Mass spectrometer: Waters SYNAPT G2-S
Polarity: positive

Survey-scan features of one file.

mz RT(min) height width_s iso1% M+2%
463.249 0.57 2.6e2 1 - -
244.642 0.58 2.5e2 1 - -
274.178 0.58 2.0e2 3 - -
158.996 0.58 4.1e2 2 - -
421.233 0.60 2.0e2 2 - -
136.062 0.61 2.2e2 1 - -
331.214 0.61 3.1e2 2 - -
140.002 0.62 3.3e2 2 - -
205.663 0.62 2.2e2 1 - -
171.112 0.62 2.9e2 1 - -
388.178 0.62 2.2e2 2 - -
331.210 0.62 2.5e2 3 - -
171.113 0.63 3.7e2 1 - -
125.108 0.63 2.2e2 1 - -
205.162 0.65 4.1e2 3 - -
279.094 0.65 2.2e2 1 - -
331.215 0.66 2.8e2 2 - -
421.238 0.66 2.8e2 2 - -
477.258 0.66 2.1e2 3 - -
514.292 0.66 1.9e2 3 - -
194.118 0.70 4.2e2 2 - -
446.269 0.70 3.5e2 1 - -
244.642 0.71 2.9e2 1 - -
171.112 0.72 4.1e2 1 - -
140.002 0.73 3.2e2 5 - -
331.713 0.73 1.9e2 2 - -
634.313 0.73 2.1e2 3 - -
558.324 0.74 2.6e2 1 - -
361.178 0.74 2.4e2 3 - -
308.709 0.74 2.9e2 1 - -
492.281 0.75 3.3e2 3 - -
205.663 0.75 2.5e2 1 - -
150.112 0.76 2.2e2 1 - -
176.125 0.77 2.1e2 1 - -
244.642 0.77 2.8e2 2 - -
279.093 0.78 1.9e2 2 - -
448.252 0.79 2.7e2 2 - -
230.052 0.79 2.5e2 1 - -
170.129 0.80 3.3e2 1 - -
331.211 0.80 3.2e2 3 - -
359.163 0.80 2.0e2 4 - -
345.282 0.83 4.3e2 1 - -
514.292 0.84 2.1e2 3 - -
448.250 0.85 3.4e2 1 - -
111.092 0.85 3.2e2 2 - -
171.112 0.85 2.8e2 4 - -
104.070 0.85 2.6e2 2 - -
244.644 0.85 2.6e2 3 - -
463.245 0.86 2.4e2 2 - -
446.272 0.87 3.2e2 2 - -
331.213 0.87 3.3e2 2 - -
477.263 0.87 2.1e2 1 - -
331.715 0.88 3.1e2 1 - -
171.149 0.88 3.1e2 3 - -
345.283 0.88 2.7e2 7 - -
205.663 0.89 2.0e2 5 - -
129.103 0.89 2.0e2 3 - -
140.002 0.91 3.7e2 4 - -
421.234 0.93 2.1e2 1 - -
205.163 0.93 3.6e2 1 - -
503.278 0.94 2.1e2 1 - -
325.158 0.94 1.9e2 4 - -
158.997 0.94 4.2e2 3 - -
171.151 0.94 2.9e2 2 - -
463.248 0.94 1.9e2 3 - -
331.212 0.95 4.2e2 1 - -
104.070 0.95 2.0e2 1 - -
111.092 0.95 3.4e2 1 - -
136.061 0.95 2.6e2 1 - -
171.148 0.96 3.9e2 1 - -
244.644 0.96 3.6e2 1 - -
492.278 0.96 2.8e2 2 - -
140.002 0.97 3.3e2 1 - -
274.177 0.97 2.5e2 1 - -
158.998 0.98 3.8e2 2 - -
448.253 0.98 2.4e2 2 - -
274.181 0.99 3.2e2 1 - -
158.012 0.99 2.6e2 1 - -
244.642 0.99 2.5e2 2 - -
345.286 1.00 2.1e2 2 - -
140.002 1.01 2.9e2 1 - -
189.058 1.01 2.2e2 3 - -
171.113 1.02 3.1e2 1 - -
361.178 1.02 2.6e2 1 - -
194.118 1.03 2.1e2 7 - -
477.261 1.03 2.3e2 1 - -
345.283 1.03 4.4e2 5 - -
491.281 1.05 4.5e2 1 - -
298.104 1.07 2.5e2 1 - -
111.092 1.07 2.3e2 6 - -
292.141 1.09 1.9e2 5 - -
448.249 1.09 2.0e2 3 - -
279.093 1.10 2.1e2 3 - -
158.996 1.10 4.2e2 2 - -
205.163 1.10 3.4e2 2 - -
365.105 1.13 2.1e2 4 - -
492.280 1.14 3.1e2 3 - -
158.997 1.14 2.8e2 3 - -
447.269 1.14 3.1e2 3 - -
355.131 1.15 2.0e2 4 - -
